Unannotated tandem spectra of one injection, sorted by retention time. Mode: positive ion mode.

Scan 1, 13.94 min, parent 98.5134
n,ProductMz,Abundance %
1,87.005,100
2,96.010,36
3,78.000,24
4,97.010,12
5,86.009,11
6,79.001,4
7,82.997,4
8,87.053,3
9,81.069,3

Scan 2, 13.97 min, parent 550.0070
n,ProductMz,Abundance %
1,526.993,100
2,115.961,48
3,527.490,38
4,133.971,31
5,527.988,20
6,526.498,17
7,393.305,13
8,246.921,11
9,525.998,10
10,229.920,10
11,519.507,10
12,245.933,10
13,508.988,9
14,113.964,9
15,233.922,9
16,480.992,9
17,167.941,9
18,424.265,8
19,431.503,8
20,519.006,8
21,466.320,8
22,512.806,8

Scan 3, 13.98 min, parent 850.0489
n,ProductMz,Abundance %
1,808.002,100
2,809.004,26
3,850.057,21
4,705.587,6
5,543.947,6
6,227.924,5
7,675.984,5
8,597.305,5
9,563.969,4
10,783.406,4
11,377.127,4
12,583.985,4
13,718.656,4
14,155.984,4
15,299.927,4
16,591.045,4
17,722.819,3
18,757.721,3
19,657.804,3
20,236.959,3
21,257.939,3
22,221.851,3

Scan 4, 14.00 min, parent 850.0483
n,ProductMz,Abundance %
1,807.998,100
2,809.006,15
3,850.052,14
4,675.974,9
5,227.929,9
6,543.948,9
7,563.966,6
8,245.943,5
9,693.656,5
10,155.979,5
11,221.949,5
12,362.736,5
13,564.957,5
14,610.841,5
15,245.922,5
16,553.040,4
17,151.942,4
18,695.053,4
19,807.838,4
20,380.823,4
21,228.908,4
22,748.134,4

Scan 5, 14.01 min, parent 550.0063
n,ProductMz,Abundance %
1,526.994,100
2,527.498,25
3,115.960,18
4,133.972,12
5,496.476,12
6,527.998,12
7,525.989,11
8,470.992,7
9,526.498,7
10,250.913,7
11,536.997,6
12,247.938,5
13,330.829,5
14,319.937,5
15,537.504,5
16,82.983,5
17,338.939,5
18,476.240,4
19,228.909,4
20,458.837,4
21,484.495,4
22,507.833,4

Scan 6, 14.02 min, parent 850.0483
n,ProductMz,Abundance %
1,808.000,100
2,808.998,30
3,850.046,29
4,319.930,9
5,810.007,7
6,175.991,6
7,227.924,6
8,246.917,6
9,339.936,5
10,523.952,5
11,684.682,5
12,675.983,5
13,667.643,5
14,635.963,4
15,543.961,4
16,318.921,4
17,331.961,4
18,141.093,4
19,608.988,4
20,672.820,4
21,736.715,4
22,230.920,3

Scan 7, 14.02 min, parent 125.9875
n,ProductMz,Abundance %
1,84.960,100
2,89.942,9
3,79.988,6
4,99.049,6
5,84.042,5
6,112.969,5
7,107.034,5
8,117.965,4
9,101.952,4
10,84.872,4
11,100.956,4
12,103.018,3
13,108.048,3
14,115.966,3

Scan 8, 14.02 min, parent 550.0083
n,ProductMz,Abundance %
1,526.994,100
2,115.959,50
3,527.499,26
4,133.970,21
5,538.488,19
6,229.926,14
7,526.499,10
8,95.013,9
9,246.916,9
10,527.982,9
11,537.008,9
12,488.453,9
13,245.937,9
14,321.939,8
15,117.961,8
16,131.000,8
17,509.309,8
18,315.105,8
19,318.791,8
20,490.285,8
21,185.947,7
22,247.937,7

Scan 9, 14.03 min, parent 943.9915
n,ProductMz,Abundance %
1,943.987,100
2,922.003,19
3,719.323,16
4,179.005,14
5,756.347,13
6,767.688,13
7,804.103,13
8,736.654,12
9,444.373,12
10,749.965,12
11,671.158,11
12,210.953,10
13,701.504,10
14,791.758,10
15,551.739,9
16,593.223,9
17,714.718,9
18,759.645,9
19,810.588,8
20,754.647,8
21,802.526,8
22,644.994,8

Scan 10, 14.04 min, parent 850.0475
n,ProductMz,Abundance %
1,808.002,100
2,808.999,27
3,850.054,18
4,543.961,8
5,451.951,6
6,245.941,6
7,175.990,6
8,504.292,5
9,809.982,5
10,201.954,4
11,670.147,4
12,563.983,4
13,808.844,4
14,409.946,4
15,804.801,4
16,215.875,4
17,376.854,4
18,681.757,4
19,214.898,4
20,207.915,4
21,227.928,4
22,247.932,4

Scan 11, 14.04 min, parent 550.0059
n,ProductMz,Abundance %
1,526.991,100
2,115.961,40
3,133.971,28
4,527.494,18
5,321.926,10
6,536.999,9
7,527.994,8
8,529.481,8
9,469.988,7
10,515.476,7
11,245.937,7
12,418.190,7
13,496.473,7
14,228.922,6
15,247.929,6
16,229.925,6
17,520.664,6
18,168.948,5
19,236.969,5
20,169.027,5
21,305.104,5
22,330.863,5

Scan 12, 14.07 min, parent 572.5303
n,ProductMz,Abundance %
1,526.500,100
2,480.786,28
3,537.504,27
4,140.996,24
5,352.762,23
6,494.970,22
7,535.500,21
8,428.341,21
9,536.519,20
10,225.050,20
11,483.828,20
12,523.766,20
13,183.011,19
14,188.005,19
15,227.814,19
16,398.315,19
17,133.972,18
18,321.929,18
19,391.919,18
20,406.421,18
21,466.830,18
22,475.997,18

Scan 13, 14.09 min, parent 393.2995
n,ProductMz,Abundance %
1,393.296,100
2,201.821,21
3,368.760,18
4,300.100,18
5,368.916,16
6,260.887,16
7,327.160,16
8,329.867,16
9,318.962,15
10,339.098,15
11,224.925,15
12,348.211,15
13,192.983,14
14,206.859,14
15,281.175,14
16,372.893,14
17,267.895,14
18,305.958,14
19,267.104,13
20,280.889,13
21,253.083,13
22,316.899,13

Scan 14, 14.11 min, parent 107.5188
n,ProductMz,Abundance %
1,86.008,100
2,93.020,49
3,90.906,38
4,77.005,36
5,95.013,36
6,96.011,36
7,102.026,34
8,98.117,29
9,78.001,28
10,96.942,24
11,98.016,24
12,100.990,20
13,88.936,19
14,102.973,16

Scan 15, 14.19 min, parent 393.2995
n,ProductMz,Abundance %
1,393.297,100
2,347.200,26
3,198.900,16
4,331.222,14
5,341.946,14
6,325.146,13
7,186.967,12
8,209.078,12
9,317.801,12
10,374.954,12
11,208.889,11
12,345.806,11
13,242.885,11
14,384.346,11
15,208.045,10
16,350.938,10
17,201.854,10
18,361.897,10
19,292.902,10
20,312.857,10
21,320.389,10
22,153.024,10

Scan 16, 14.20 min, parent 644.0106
n,ProductMz,Abundance %
1,644.010,100
2,247.090,16
3,175.979,13
4,534.040,13
5,238.999,12
6,307.906,12
7,420.303,12
8,550.792,11
9,553.721,11
10,291.806,11
11,498.840,10
12,574.452,10
13,254.979,10
14,389.333,10
15,528.396,10
16,272.913,10
17,337.946,10
18,421.904,10
19,537.654,10
20,131.982,9
21,438.358,9
22,610.964,9

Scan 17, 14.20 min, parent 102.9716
n,ProductMz,Abundance %
1,88.024,100
2,79.019,69
3,97.029,37
4,84.960,9
5,99.025,4

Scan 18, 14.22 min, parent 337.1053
n,ProductMz,Abundance %
1,337.103,100
2,286.971,26
3,238.919,23
4,247.962,22
5,201.005,22
6,263.008,21
7,272.824,20
8,264.994,19
9,271.841,18
10,248.053,18
11,312.379,18
12,319.132,18
13,238.014,16
14,181.983,16
15,264.911,15
16,326.999,15
17,183.118,15
18,172.963,15
19,196.945,15
20,273.069,15
21,278.225,15
22,303.948,15

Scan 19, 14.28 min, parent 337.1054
n,ProductMz,Abundance %
1,337.106,100
2,131.005,41
3,271.888,26
4,144.954,22
5,177.866,20
6,322.753,19
7,265.055,19
8,173.007,18
9,316.898,18
10,320.373,18
11,165.001,18
12,258.957,17
13,261.042,17
14,277.208,15
15,236.984,15
16,292.832,14
17,252.867,14
18,275.952,14
19,315.843,13
20,204.950,13
21,236.900,13
22,244.858,13

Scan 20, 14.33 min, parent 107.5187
n,ProductMz,Abundance %
1,88.934,100
2,93.022,92
3,105.028,58
4,84.015,40
5,79.058,38
6,104.018,38
7,102.027,36
8,97.010,35
9,94.014,25
10,86.877,18
11,86.027,16
12,96.007,16

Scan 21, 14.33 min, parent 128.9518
n,ProductMz,Abundance %
1,128.952,100
2,105.018,11
3,117.033,10
4,118.947,10
5,105.961,10
6,86.966,9
7,111.082,9
8,100.090,8
9,89.939,8
10,84.046,7
11,111.972,7
12,88.973,7
13,126.067,7
14,113.968,6
15,124.978,6
16,116.970,5

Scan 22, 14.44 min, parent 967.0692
n,ProductMz,Abundance %
1,922.010,100
2,922.992,32
3,229.923,27
4,248.912,21
5,784.056,21
6,513.180,18
7,252.859,18
8,255.810,17
9,334.916,16
10,765.749,16
11,309.943,15
12,486.523,15
13,602.843,15
14,732.209,15
15,319.941,15
16,547.167,15
17,614.296,15
18,922.444,15
19,538.789,14
20,115.036,14
21,300.877,14
22,556.984,14

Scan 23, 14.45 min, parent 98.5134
n,ProductMz,Abundance %
1,87.005,100
2,96.011,67
3,78.000,20
4,88.024,15
5,88.005,6

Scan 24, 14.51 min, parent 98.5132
n,ProductMz,Abundance %
1,87.006,100
2,96.011,73
3,78.000,27
4,97.001,8

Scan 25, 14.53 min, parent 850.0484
n,ProductMz,Abundance %
1,808.005,100
2,850.042,19
3,227.928,12
4,808.996,11
5,299.930,9
6,675.982,7
7,339.942,5
8,341.791,5
9,583.968,5
10,228.918,5
11,245.942,4
12,297.929,4
13,411.945,4
14,247.935,4
15,175.990,4
16,258.970,4
17,543.968,4
18,226.233,3
19,460.998,3

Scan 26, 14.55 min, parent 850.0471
n,ProductMz,Abundance %
1,807.999,100
2,808.998,22
3,850.050,16
4,319.936,10
5,810.008,7
6,675.982,7
7,246.927,6
8,299.927,6
9,245.939,5
10,429.953,5
11,185.951,5
12,543.967,5
13,227.928,5
14,719.048,4
15,809.052,4
16,173.994,4
17,248.923,4
18,391.983,4
19,166.036,4
20,634.065,4
21,643.980,4
22,451.964,4

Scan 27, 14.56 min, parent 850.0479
n,ProductMz,Abundance %
1,808.001,100
2,850.045,24
3,809.002,23
4,245.937,13
5,212.915,10
6,175.990,10
7,299.932,6
8,210.911,6
9,227.934,6
10,807.924,6
11,246.920,5
12,340.921,5
13,695.273,5
14,438.835,4
15,676.004,4
16,439.233,4
17,102.976,4
18,245.020,4
19,810.010,4
20,212.893,4
21,566.942,4
22,230.928,4

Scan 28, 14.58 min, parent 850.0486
n,ProductMz,Abundance %
1,808.002,100
2,850.060,24
3,809.004,17
4,245.937,10
5,655.978,6
6,225.920,5
7,299.922,5
8,543.957,5
9,248.914,5
10,675.987,4
11,254.980,4
12,451.954,4
13,693.978,3
14,177.992,3
15,492.354,3

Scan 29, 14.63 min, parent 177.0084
n,ProductMz,Abundance %
1,131.002,100
2,158.963,66
3,149.010,62
4,167.026,55
5,84.960,51
6,128.951,40
7,177.008,38
8,158.003,29
9,150.013,28
10,125.006,20
11,88.954,19
12,146.970,16
13,113.964,16
14,166.989,16
15,132.005,12
16,106.065,12
17,107.950,12
18,153.934,11
19,135.997,11
20,160.946,11
21,147.059,10
22,135.951,10

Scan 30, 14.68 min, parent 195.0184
n,ProductMz,Abundance %
1,131.008,100
2,84.961,93
3,108.964,83
4,155.004,72
5,191.027,71
6,102.989,67
7,121.965,64
8,170.974,59
9,136.052,57
10,137.954,55
11,150.990,54
12,98.985,52
13,148.955,51
14,165.991,51
15,89.063,49
16,133.084,48
17,156.956,48
18,189.044,48
19,138.067,43
20,167.980,43
21,167.073,42
22,154.973,41

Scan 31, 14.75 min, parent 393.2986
n,ProductMz,Abundance %
1,393.296,100
2,284.883,18
3,255.794,17
4,327.173,17
5,259.967,16
6,331.945,14
7,221.953,14
8,297.852,14
9,345.926,14
10,224.962,13
11,326.156,13
12,176.008,12
13,207.947,11
14,348.874,10
15,319.000,10
16,328.168,10
17,242.841,9
18,365.205,9
19,370.925,9
20,170.997,9
21,268.935,9
22,197.013,9

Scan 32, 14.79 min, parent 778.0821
n,ProductMz,Abundance %
1,693.998,100
2,694.991,36
3,736.036,29
4,454.723,23
5,357.946,21
6,635.549,21
7,564.251,19
8,583.846,19
9,225.927,17
10,491.818,17
11,497.753,16
12,526.520,15
13,318.918,14
14,338.926,14
15,416.710,14
16,457.903,14
17,614.218,14
18,467.964,13
19,523.767,13
20,654.836,13
21,327.976,13
22,397.887,13

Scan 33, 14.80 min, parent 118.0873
n,ProductMz,Abundance %
1,118.087,100
2,95.032,5
3,85.009,4
4,91.056,3
5,80.995,3
6,99.951,3
7,107.950,3

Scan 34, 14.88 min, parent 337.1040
n,ProductMz,Abundance %
1,337.106,100
2,109.066,16
3,131.002,15
4,237.911,14
5,173.913,14
6,263.001,13
7,218.865,12
8,257.871,12
9,227.875,11
10,169.019,11
11,149.014,10
12,223.878,10
13,273.883,10
14,335.261,10
15,180.908,10
16,251.915,9
17,250.883,9
18,270.909,9
19,230.880,8
20,294.944,8
21,312.880,7
22,210.945,6

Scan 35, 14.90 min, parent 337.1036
n,ProductMz,Abundance %
1,337.102,100
2,322.947,12
3,311.908,12
4,195.021,11
5,329.202,11
6,249.031,10
7,226.978,10
8,130.921,10
9,263.012,9
10,160.913,9
11,178.942,9
12,293.092,8
13,332.823,8
14,218.887,8
15,234.816,7
16,278.872,7
17,248.054,7
18,233.058,7
19,265.910,6
20,258.023,5
21,146.981,5

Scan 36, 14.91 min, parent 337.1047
n,ProductMz,Abundance %
1,337.106,100
2,325.142,18
3,98.988,15
4,177.007,14
5,237.916,14
6,83.023,13
7,221.857,12
8,247.048,12
9,333.892,12
10,186.988,12
11,239.977,12
12,242.893,11
13,264.976,11
14,190.999,11
15,229.050,11
16,127.885,10
17,291.114,10
18,315.143,10
19,162.006,9
20,201.953,9
21,263.009,9
22,265.047,9

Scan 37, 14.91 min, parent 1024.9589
n,ProductMz,Abundance %
1,1001.943,100
2,1024.954,66
3,1003.943,53
4,790.011,25
5,1002.946,23
6,320.908,20
7,552.878,16
8,524.619,16
9,389.865,15
10,358.865,14
11,327.873,14
12,382.981,13
13,776.177,13
14,344.753,12
15,564.950,12
16,590.245,12
17,753.424,12
18,982.946,12
19,1004.928,11
20,723.971,11
21,583.561,11
22,344.973,10

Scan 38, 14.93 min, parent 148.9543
n,ProductMz,Abundance %
1,84.962,100
2,130.969,51
3,132.007,35
4,116.972,22
5,89.941,20
6,105.962,17
7,112.956,12
8,133.981,12
9,120.022,11
10,123.969,11
11,88.013,11
12,131.951,10
13,87.045,9
14,107.951,9
15,126.972,8
16,133.965,8
17,131.971,6
18,88.953,6
19,122.018,4

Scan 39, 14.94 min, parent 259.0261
n,ProductMz,Abundance %
1,131.002,100
2,257.245,56
3,167.025,55
4,184.991,44
5,223.049,42
6,149.011,34
7,166.981,24
8,194.887,24
9,205.181,22
10,200.005,21
11,248.864,21
12,179.002,20
13,213.925,20
14,117.092,19
15,168.975,19
16,154.918,19
17,125.096,18
18,257.183,18
19,171.101,16
20,84.958,15
21,185.035,15
22,253.852,15

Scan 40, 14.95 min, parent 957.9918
n,ProductMz,Abundance %
1,957.993,100
2,846.756,18
3,485.803,15
4,581.946,14
5,713.969,14
6,559.939,13
7,487.936,12
8,693.964,12
9,645.090,11
10,216.956,10
11,385.955,9
12,956.254,9
13,657.974,9
14,825.932,8
15,784.695,7
16,691.950,6
17,713.919,6
18,711.969,5

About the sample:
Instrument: maXis 4G
Study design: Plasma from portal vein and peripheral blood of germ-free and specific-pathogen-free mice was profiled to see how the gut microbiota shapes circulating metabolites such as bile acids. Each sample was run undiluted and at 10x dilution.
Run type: blank
Dataset: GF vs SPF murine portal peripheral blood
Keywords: blood, mouse, bile acids, portal, peripheral, SPF
